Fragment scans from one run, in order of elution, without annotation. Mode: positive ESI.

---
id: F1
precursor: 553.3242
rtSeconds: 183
mz: [553.325, 440.242, 343.191, 314.165, 310.207, 245.128, 244.125, 227.099, 217.115, 212.143, 211.140, 197.124, 183.146, 169.130, 147.074, 130.047, 70.064]
abundance: [12, 2, 3, 4, 4, 12, 100, 5, 4, 4, 25, 3, 15, 3, 19, 3, 5]

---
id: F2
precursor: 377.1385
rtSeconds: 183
mz: [377.139, 263.135, 244.088, 243.083, 216.073, 209.088, 200.079, 198.063, 197.125, 187.105, 172.084, 129.100, 120.078, 116.069, 110.069, 86.096, 84.079, 70.065]
abundance: [27, 5, 12, 100, 10, 5, 6, 5, 5, 4, 13, 25, 16, 7, 18, 5, 10, 12]

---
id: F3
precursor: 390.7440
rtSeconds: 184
mz: [341.247, 323.237, 244.124, 227.097, 211.139, 210.155, 200.171, 197.160, 197.124, 183.145, 181.130, 169.130, 155.151, 147.073, 130.047, 129.099, 84.079, 70.064]
abundance: [30, 22, 100, 24, 22, 14, 20, 23, 12, 47, 33, 28, 13, 82, 42, 50, 59, 47]

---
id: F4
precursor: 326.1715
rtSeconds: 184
mz: [320.153, 279.128, 274.149, 247.139, 226.150, 136.073, 130.102, 129.099, 121.081, 120.078, 116.068, 103.051, 84.079, 70.064]
abundance: [5, 6, 4, 2, 14, 19, 4, 49, 9, 100, 16, 14, 10, 8]

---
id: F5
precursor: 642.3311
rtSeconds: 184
mz: [429.242, 428.241, 340.195, 339.195, 331.191, 312.148, 244.124, 218.108, 215.097, 213.119, 211.139, 201.083, 200.099, 190.119, 187.103, 184.149, 183.145, 70.065]
abundance: [22, 100, 11, 55, 10, 36, 19, 70, 13, 12, 45, 41, 45, 10, 23, 10, 74, 10]

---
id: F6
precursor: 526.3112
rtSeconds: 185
mz: [526.312, 414.233, 413.230, 395.221, 317.182, 316.180, 314.164, 296.153, 219.129, 217.113, 211.139, 199.103, 195.108, 183.145, 171.109, 126.052, 86.095, 70.064]
abundance: [11, 25, 100, 6, 8, 44, 18, 7, 14, 8, 32, 19, 7, 39, 8, 11, 8, 17]

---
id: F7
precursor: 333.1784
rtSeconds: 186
mz: [313.190, 285.196, 283.181, 263.132, 256.171, 242.118, 239.144, 185.098, 176.114, 129.099, 127.083, 120.077, 116.067, 110.068, 86.094, 84.079, 84.042, 70.064]
abundance: [34, 33, 28, 36, 28, 39, 100, 28, 37, 70, 21, 31, 69, 99, 35, 26, 21, 64]

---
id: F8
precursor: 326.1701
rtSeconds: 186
mz: [320.152, 292.158, 279.127, 274.147, 247.137, 226.149, 136.072, 130.102, 129.099, 121.080, 120.077, 116.067, 103.052, 93.068, 84.079, 70.064]
abundance: [4, 2, 5, 3, 3, 14, 19, 4, 50, 9, 100, 16, 14, 3, 10, 9]

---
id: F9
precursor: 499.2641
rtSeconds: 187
mz: [494.259, 466.264, 400.187, 382.177, 354.169, 339.194, 264.135, 263.132, 251.143, 244.122, 242.144, 235.113, 226.113, 131.114, 129.099, 110.068, 86.094, 70.064]
abundance: [17, 16, 16, 15, 12, 11, 18, 100, 12, 17, 12, 14, 14, 31, 41, 50, 49, 15]

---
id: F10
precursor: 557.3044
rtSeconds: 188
mz: [557.305, 530.313, 529.311, 413.215, 392.171, 316.157, 298.147, 296.163, 256.170, 246.110, 245.107, 239.145, 217.127, 169.093, 156.134, 141.099, 120.078, 70.063]
abundance: [17, 10, 34, 3, 9, 7, 4, 3, 4, 7, 100, 6, 10, 39, 3, 26, 14, 8]

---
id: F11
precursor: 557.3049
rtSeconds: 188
mz: [557.305, 530.313, 529.310, 392.172, 316.157, 314.164, 296.165, 256.170, 246.111, 245.107, 239.144, 217.127, 169.093, 156.135, 155.079, 141.098, 120.077, 70.064]
abundance: [28, 19, 57, 8, 7, 5, 4, 6, 8, 100, 14, 11, 39, 15, 4, 28, 16, 10]

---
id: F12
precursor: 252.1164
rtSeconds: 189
mz: [182.077, 165.050, 147.040, 137.075, 136.072, 123.041, 119.046, 95.047, 91.052]
abundance: [7, 29, 12, 7, 100, 26, 22, 3, 11]

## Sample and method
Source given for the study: food metagenome
Instrument: maXis
Preparation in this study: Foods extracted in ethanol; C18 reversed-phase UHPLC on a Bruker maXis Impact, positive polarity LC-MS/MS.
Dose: 1x dilution
Method: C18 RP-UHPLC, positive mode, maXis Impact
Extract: ethanol
Material: food
Data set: FOOD Project - Plate 1
Keywords: Global FoodOmics, plate_1, simple and complex
